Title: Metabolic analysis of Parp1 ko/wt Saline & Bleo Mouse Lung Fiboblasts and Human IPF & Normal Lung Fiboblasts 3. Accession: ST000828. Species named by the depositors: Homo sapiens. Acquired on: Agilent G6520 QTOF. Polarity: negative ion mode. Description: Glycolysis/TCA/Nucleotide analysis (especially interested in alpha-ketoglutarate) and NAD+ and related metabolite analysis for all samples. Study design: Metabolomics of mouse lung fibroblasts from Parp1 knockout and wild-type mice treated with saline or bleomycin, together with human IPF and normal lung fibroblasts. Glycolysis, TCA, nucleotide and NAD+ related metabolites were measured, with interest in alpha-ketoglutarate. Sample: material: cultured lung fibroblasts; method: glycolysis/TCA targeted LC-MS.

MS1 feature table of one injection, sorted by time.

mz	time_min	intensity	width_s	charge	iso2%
254.981	17.63	8.4e2	7	-	-
728.995	17.65	7.2e2	42	-	-
299.007	17.65	6.2e2	27	-	-
709.937	17.65	5.7e2	36	-	-
285.098	17.66	1.2e3	17	-	-
171.102	17.66	9.5e2	66	-	-
292.890	17.66	7.1e2	17	-	-
1176.234	17.70	1.0e3	114	-	-
581.953	17.70	8.7e2	16	-	-
1007.993	17.70	7.8e2	69	-	-
281.248	17.70	7.1e2	15	-	-
307.080	17.71	7.8e2	7	-	-
755.982	17.73	1.2e3	205	-	-
967.997	17.73	9.9e2	9	-	-
155.946	17.73	5.3e2	36	-	-
284.263	17.75	7.5e2	7	-	-
216.926	17.75	7.2e2	4	-	-
235.180	17.75	5.8e2	14	-	-
78.958	17.76	7.8e2	13	-	-
176.894	17.76	6.2e2	15	-	-
235.914	17.76	5.1e2	7	-	-
194.945	17.78	1.3e3	11	-	-
168.989	17.78	1.0e3	11	-	-
558.062	17.78	9.5e2	13	-	-
372.854	17.78	9.5e2	8	-	-
236.906	17.78	8.9e2	9	-	-
311.167	17.78	8.2e2	19	-	-
156.936	17.78	7.1e2	18	-	-
291.026	17.80	1.3e3	7	-	-
606.069	17.80	9.6e2	7	-	-
176.978	17.80	6.4e2	8	-	-
909.055	17.80	6.4e2	80	-	-
135.030	17.80	6.0e2	10	-	-
296.871	17.80	5.5e2	9	-	-
305.034	17.80	5.5e2	9	-	-
294.880	17.81	1.1e3	11	-	-
390.864	17.81	9.3e2	9	-	-
254.915	17.81	5.7e2	12	-	-
981.786	17.81	5.7e2	4	-	-
307.074	17.83	7.8e2	11	-	-
291.079	17.83	6.9e2	11	-	-
229.013	17.85	1.1e3	22	-	-
291.031	17.85	1.0e3	7	-	-
175.946	17.85	9.8e2	11	-	-
304.066	17.86	1.1e3	4	-	-
755.989	17.86	8.5e2	8	-	-
236.021	17.86	8.3e2	5	-	-
1080.007	17.86	7.9e2	7	-	-
882.015	17.86	5.8e2	21	-	-
170.902	17.86	5.4e2	6	-	-
208.070	17.88	7.6e2	38	-	-
1080.015	17.90	7.4e2	15	-	-
130.086	17.90	6.6e2	17	-	-
307.073	17.91	5.5e2	10	-	-
177.039	17.93	5.9e2	10	-	-
299.003	17.93	5.6e2	19	-	-
195.034	17.93	5.2e2	9	-	-
588.073	17.95	8.1e2	13	-	-
364.888	17.95	5.6e2	17	-	-
271.154	17.95	5.2e2	10	-	-
233.924	17.96	7.3e2	7	-	-
270.937	17.98	6.2e2	15	-	-
255.822	17.98	6.2e2	18	-	-
287.912	17.98	6.1e2	11	-	-
635.350	17.98	5.9e2	12	-	-
274.049	18.00	8.1e2	4	-	-
604.068	18.00	7.8e2	9	-	-
132.937	18.00	5.1e2	7	-	-
292.895	18.00	5.1e2	6	-	-
263.051	18.01	6.2e2	9	-	-
223.019	18.03	8.8e2	32	-	-
939.998	18.03	7.4e2	44	-	-
882.023	18.03	6.5e2	34	-	-
339.024	18.03	5.5e2	7	-	-
327.014	18.05	5.4e2	13	-	-
258.922	18.06	7.8e2	10	-	-
982.380	18.06	7.3e2	5	-	-
978.975	18.06	7.0e2	15	-	-
503.272	18.06	5.2e2	25	-	-
287.909	18.08	5.5e2	7	-	-
250.038	18.08	5.5e2	15	-	-
472.246	18.08	5.3e2	11	-	-
345.091	18.10	7.4e2	9	-	-
388.131	18.10	5.7e2	13	-	-
263.053	18.11	6.6e2	11	-	-
444.240	18.11	6.1e2	5	-	-
325.017	18.13	1.1e3	21	-	-
255.819	18.15	9.1e2	20	-	-
156.944	18.15	5.4e2	10	-	-
234.916	18.16	8.9e2	12	-	-
137.890	18.16	7.5e2	7	-	-
345.085	18.16	7.3e2	31	-	-
581.958	18.16	7.2e2	17	-	-
235.183	18.16	5.9e2	8	-	-
132.900	18.18	1.1e3	11	-	-
116.968	18.18	7.6e2	11	-	-
269.245	18.20	5.5e2	9	-	-
614.147	18.21	1.1e3	13	-	-
272.881	18.21	1.0e3	16	-	-
196.904	18.21	7.8e2	9	-	-
197.806	18.21	5.8e2	46	-	-
501.263	18.21	5.3e2	8	-	-
650.100	18.23	1.1e3	13	-	-
433.294	18.23	5.4e2	34	-	-
305.571	18.25	1.0e3	15	-	-
651.098	18.25	9.0e2	13	-	-
143.103	18.25	8.9e2	8	-	-
192.956	18.26	9.0e2	9	-	-
423.096	18.26	5.3e2	14	-	-
327.015	18.28	7.8e2	13	-	-
671.078	18.28	6.1e2	10	-	-
253.216	18.28	5.6e2	9	-	-
116.971	18.30	9.4e2	14	-	-
299.005	18.30	7.0e2	27	-	-
250.976	18.30	6.3e2	12	-	-
142.018	18.30	5.6e2	23	-	-
1005.969	18.31	1.0e3	182	-	-
248.045	18.33	8.8e2	20	-	-
983.994	18.35	1.2e3	14	-	-
209.933	18.38	9.5e2	102	-	-
284.268	18.40	8.0e2	10	-	-
435.981	18.40	5.9e2	14	-	-
152.935	18.40	5.5e2	10	-	-
364.887	18.43	6.2e2	26	-	-
233.923	18.45	9.3e2	21	-	-
284.266	18.48	9.1e2	13	-	-
248.041	18.48	8.8e2	13	-	-
250.980	18.48	8.8e2	21	-	-
312.901	18.48	5.8e2	13	-	-
316.057	18.48	5.3e2	6	-	-
235.177	18.50	5.5e2	5	-	-
444.238	18.51	7.1e2	45	-	-
276.048	18.51	5.3e2	12	-	-
489.273	18.55	8.0e2	7	-	-
212.929	18.55	7.0e2	14	-	-
339.032	18.55	6.0e2	17	-	-
176.986	18.55	5.2e2	9	-	-
192.956	18.56	6.5e2	17	-	-
515.285	18.58	5.5e2	7	-	-
693.977	18.58	5.2e2	21	-	-
171.137	18.60	9.0e2	51	-	-
227.200	18.60	8.3e2	48	-	-
433.290	18.60	6.3e2	16	-	-
316.062	18.60	5.5e2	17	-	-
116.969	18.61	1.1e3	36	-	-
281.248	18.61	8.2e2	57	-	-
1008.001	18.61	6.4e2	22	-	-
330.916	18.61	6.0e2	41	-	-
1010.014	18.61	5.3e2	27	-	-
241.217	18.63	9.2e2	25	-	-
513.293	18.63	7.1e2	49	1	-
661.369	18.63	6.5e2	73	-	-
129.091	18.63	5.8e2	18	-	-
248.045	18.65	1.2e3	13	-	-
258.920	18.65	7.6e2	23	-	-
263.051	18.65	6.5e2	23	-	-
488.278	18.66	5.5e2	18	-	-
256.233	18.68	1.2e3	10	-	-
325.018	18.68	1.1e3	39	-	-
305.024	18.68	9.7e2	16	-	-
299.006	18.68	8.3e2	29	-	-
958.239	18.68	7.3e2	16	-	-
882.021	18.68	6.6e2	47	-	-
289.078	18.68	6.3e2	7	-	-
270.935	18.68	5.4e2	13	-	-
135.892	18.70	7.3e2	8	-	-
262.059	18.70	5.3e2	19	-	-
489.280	18.71	9.4e2	18	-	-
257.817	18.71	8.3e2	112	-	-
156.989	18.71	6.4e2	30	-	-
501.259	18.71	5.2e2	22	-	-
345.086	18.73	9.4e2	17	-	-
177.039	18.73	5.5e2	21	-	-
517.037	18.75	6.4e2	14	-	-
404.993	18.76	8.0e2	6	-	-
327.015	18.76	6.5e2	34	-	-
339.029	18.76	5.5e2	9	-	-
330.913	18.76	5.3e2	7	-	-
695.084	18.78	1.3e3	11	-	-
425.016	18.78	1.1e3	15	1	-
234.923	18.78	6.7e2	7	-	-
223.022	18.78	5.4e2	21	-	-
406.999	18.80	6.3e2	9	-	-
513.300	18.80	6.1e2	21	-	-
353.003	18.81	1.3e3	12	-	-
420.972	18.81	9.4e2	11	-	-
255.090	18.81	6.1e2	15	-	-
287.912	18.81	5.4e2	6	-	-
176.895	18.81	5.4e2	5	-	-
255.823	18.83	7.7e2	45	-	-
349.042	18.85	9.6e2	5	-	-
445.007	18.85	5.4e2	11	-	-
299.080	18.86	7.5e2	18	-	-
339.032	18.88	8.6e2	20	-	-
276.049	18.88	5.4e2	23	-	-
274.052	18.91	1.2e3	68	-	-
209.935	18.91	7.9e2	15	-	-
299.002	18.91	7.0e2	24	-	-
281.248	18.91	5.8e2	19	-	-
470.259	18.95	8.5e2	9	-	-
388.130	18.95	5.4e2	31	-	-
248.042	18.96	1.0e3	17	-	-
275.020	18.98	1.1e3	14	-	-
345.089	18.98	9.8e2	28	-	-
155.946	18.99	8.0e2	12	-	-
263.048	18.99	7.2e2	13	-	-
663.345	18.99	5.2e2	16	-	-
209.066	18.99	5.2e2	9	-	-
325.016	19.01	1.0e3	24	-	-
234.919	19.01	6.7e2	20	-	-
940.006	19.03	5.4e2	7	-	-
193.052	19.04	1.2e3	26	-	-
143.106	19.04	8.5e2	48	-	-
909.064	19.04	5.2e2	9	-	-
513.294	19.06	9.0e2	14	-	-
129.090	19.06	8.0e2	14	-	-
635.352	19.06	6.5e2	55	-	-
316.062	19.06	6.0e2	14	-	-
472.250	19.08	6.7e2	21	-	-
271.997	19.09	1.2e3	11	-	-
136.934	19.11	1.2e3	53	-	-
742.069	19.11	5.6e2	15	-	-
742.059	19.13	5.6e2	12	-	-
192.956	19.14	8.1e2	27	-	-
171.102	19.14	7.9e2	37	-	-
411.075	19.14	7.4e2	5	-	-
154.995	19.16	9.5e2	13	-	-
882.022	19.16	6.7e2	40	-	-
425.089	19.16	5.9e2	24	-	-
488.277	19.16	5.9e2	33	-	-
117.019	19.16	5.6e2	14	-	-
147.029	19.18	1.0e3	17	-	-
208.069	19.18	5.6e2	8	-	-
116.973	19.19	8.5e2	15	-	-
515.287	19.19	6.6e2	11	-	-
305.022	19.19	6.2e2	16	-	-
295.993	19.19	5.9e2	16	-	-
223.019	19.19	5.5e2	6	-	-
284.265	19.21	8.7e2	26	-	-
411.077	19.24	7.3e2	11	-	-
281.245	19.24	5.7e2	19	-	-
196.034	19.24	5.2e2	6	-	-
208.073	19.26	8.1e2	24	-	-
433.294	19.26	5.7e2	32	-	-
85.029	19.28	1.1e3	17	-	-
293.994	19.28	8.2e2	11	-	-
693.965	19.29	5.8e2	28	-	-
184.984	19.31	1.0e3	16	-	-
87.008	19.31	7.3e2	15	-	-
503.273	19.33	8.7e2	63	-	-
116.969	19.33	7.0e2	17	-	-
740.184	19.34	5.8e2	12	-	-
292.887	19.34	5.2e2	6	-	-
250.038	19.34	5.2e2	19	-	-
285.099	19.36	1.2e3	92	-	-
128.033	19.36	1.2e3	10	-	-
433.288	19.38	6.0e2	7	-	-
663.356	19.39	5.5e2	11	-	-
235.180	19.41	8.6e2	37	-	-
339.034	19.41	6.1e2	6	-	-
132.937	19.41	5.2e2	6	-	-
194.906	19.43	1.1e3	19	-	-
233.925	19.43	7.3e2	20	-	-
347.037	19.44	9.2e2	8	-	-
940.002	19.44	5.1e2	24	-	-
192.956	19.46	9.4e2	22	-	-
306.076	19.46	8.7e2	14	-	-
193.050	19.46	8.3e2	19	-	-
1063.021	19.46	7.7e2	153	-	-
299.005	19.46	7.3e2	24	-	-
330.913	19.46	5.4e2	33	-	-
316.061	19.48	5.3e2	16	-	-
171.101	19.51	8.2e2	6	-	-
472.251	19.51	6.6e2	24	-	-
136.891	19.53	1.2e3	44	-	-
258.921	19.53	1.0e3	23	-	-
347.051	19.53	6.5e2	6	-	-
156.989	19.54	7.2e2	32	-	-
135.893	19.54	5.3e2	51	-	-
345.087	19.56	9.0e2	54	-	-
255.821	19.56	8.3e2	40	-	-
156.944	19.56	7.6e2	32	-	-
233.922	19.56	7.0e2	6	-	-
270.935	19.56	5.8e2	13	-	-
197.806	19.56	5.2e2	10	-	-
306.073	19.58	7.3e2	9	-	-
388.127	19.58	6.3e2	26	-	-
339.029	19.58	5.7e2	13	-	-
121.031	19.59	9.1e2	49	-	-
299.002	19.59	6.9e2	11	-	-
978.977	19.59	6.8e2	118	-	-
693.969	19.59	5.9e2	38	-	-
195.029	19.61	5.3e2	9	-	-
211.926	19.61	5.2e2	13	-	-
274.052	19.63	1.3e3	43	-	-
285.100	19.63	1.3e3	43	-	-
271.155	19.63	5.3e2	11	-	-
219.845	19.64	6.5e2	32	-	-
208.069	19.64	5.8e2	10	-	-
233.922	19.66	7.3e2	6	-	-
755.982	19.68	9.3e2	55	-	-
241.214	19.68	8.3e2	7	-	-
281.245	19.68	6.6e2	18	-	-
989.010	19.68	5.4e2	13	-	-
325.018	19.69	1.3e3	27	-	-
132.939	19.69	7.1e2	16	-	-
472.243	19.69	5.5e2	24	-	-
515.284	19.69	5.2e2	31	-	-
1007.998	19.71	7.1e2	20	-	-
728.994	19.71	6.5e2	76	-	-
197.809	19.71	5.7e2	9	-	-
1177.236	19.71	5.7e2	40	-	-
299.006	19.71	5.5e2	13	-	-
142.020	19.71	5.5e2	31	-	-
209.064	19.71	5.4e2	16	-	-
343.073	19.74	8.7e2	27	-	-
423.092	19.76	6.2e2	23	-	-
156.944	19.76	5.9e2	11	-	-
233.926	19.76	5.2e2	6	-	-
223.022	19.78	6.4e2	8	-	-
327.016	19.78	5.5e2	11	-	-
248.045	19.79	1.0e3	13	-	-
246.890	19.79	6.1e2	37	-	-
116.928	19.79	5.2e2	5	-	-
250.980	19.81	8.8e2	40	-	-
171.101	19.81	6.5e2	21	-	-
116.971	19.83	1.0e3	22	-	-
115.075	19.83	8.9e2	65	-	-
305.025	19.83	8.2e2	8	-	-
177.040	19.83	7.0e2	22	-	-
909.051	19.83	6.3e2	29	-	-
155.946	19.84	8.6e2	46	-	-
1005.969	19.84	8.6e2	82	-	-
287.907	19.84	5.5e2	9	-	-
258.919	19.86	1.1e3	35	-	-
208.068	19.86	8.1e2	12	-	-
212.928	19.86	6.1e2	5	-	-
192.022	19.86	5.9e2	25	-	-
292.889	19.88	6.1e2	30	-	-
176.044	19.89	1.1e3	33	-	-
263.052	19.89	7.0e2	23	-	-
489.281	19.91	9.8e2	20	-	-
234.922	19.91	7.3e2	22	-	-
197.039	19.93	1.2e3	24	-	-
305.021	19.93	7.5e2	5	-	-
156.987	19.93	7.0e2	35	-	-
581.960	19.93	6.2e2	19	-	-
939.997	19.93	5.5e2	24	-	-
984.003	19.94	1.1e3	27	-	-
330.916	19.94	7.3e2	14	-	-
227.201	19.94	7.0e2	27	-	-
197.805	19.94	6.0e2	19	-	-
171.135	19.96	8.2e2	10	-	-
427.027	19.98	8.4e2	12	-	-
441.038	19.98	6.9e2	10	-	-
132.936	19.99	6.8e2	36	-	-
503.270	19.99	5.6e2	4	-	-
339.035	19.99	5.4e2	8	-	-
856.980	20.01	7.4e2	23	-	-
982.406	20.01	6.9e2	9	-	-
276.048	20.01	6.1e2	45	-	-
325.018	20.03	1.1e3	29	-	-
241.216	20.04	8.4e2	16	-	-
155.943	20.04	7.9e2	10	-	-
306.075	20.06	8.1e2	86	-	-
327.015	20.08	5.7e2	19	-	-
173.076	20.08	5.4e2	6	-	-
235.178	20.11	6.5e2	10	-	-
444.235	20.11	6.3e2	26	-	-
156.945	20.13	5.9e2	32	-	-
433.291	20.13	5.2e2	36	-	-
271.156	20.14	5.9e2	12	-	-
330.917	20.14	5.5e2	5	-	-
193.051	20.16	7.2e2	22	-	-
488.276	20.16	6.0e2	13	-	-
470.255	20.18	1.1e3	69	-	-
276.050	20.18	5.9e2	13	-	-
94.979	20.18	5.6e2	22	-	-
171.102	20.19	9.3e2	27	-	-
270.936	20.19	6.5e2	9	-	-
256.236	20.21	1.3e3	24	-	-
513.296	20.21	8.1e2	43	-	-
472.249	20.21	5.5e2	19	-	-
171.138	20.23	7.9e2	10	-	-
423.092	20.23	7.0e2	7	-	-
195.809	20.23	5.6e2	30	-	-
983.997	20.24	1.2e3	14	-	-
292.893	20.24	6.2e2	5	-	-
263.050	20.26	6.8e2	13	-	-
250.981	20.26	6.3e2	17	-	-
488.281	20.26	5.8e2	5	-	-
330.913	20.29	7.7e2	9	-	-
388.127	20.29	5.9e2	16	-	-
195.028	20.29	5.4e2	14	-	-
136.890	20.31	1.2e3	14	-	-
299.002	20.31	6.9e2	11	-	-
135.894	20.31	5.7e2	20	-	-
305.025	20.33	7.4e2	8	-	-
241.216	20.33	7.4e2	14	-	-
978.977	20.33	6.1e2	37	-	-
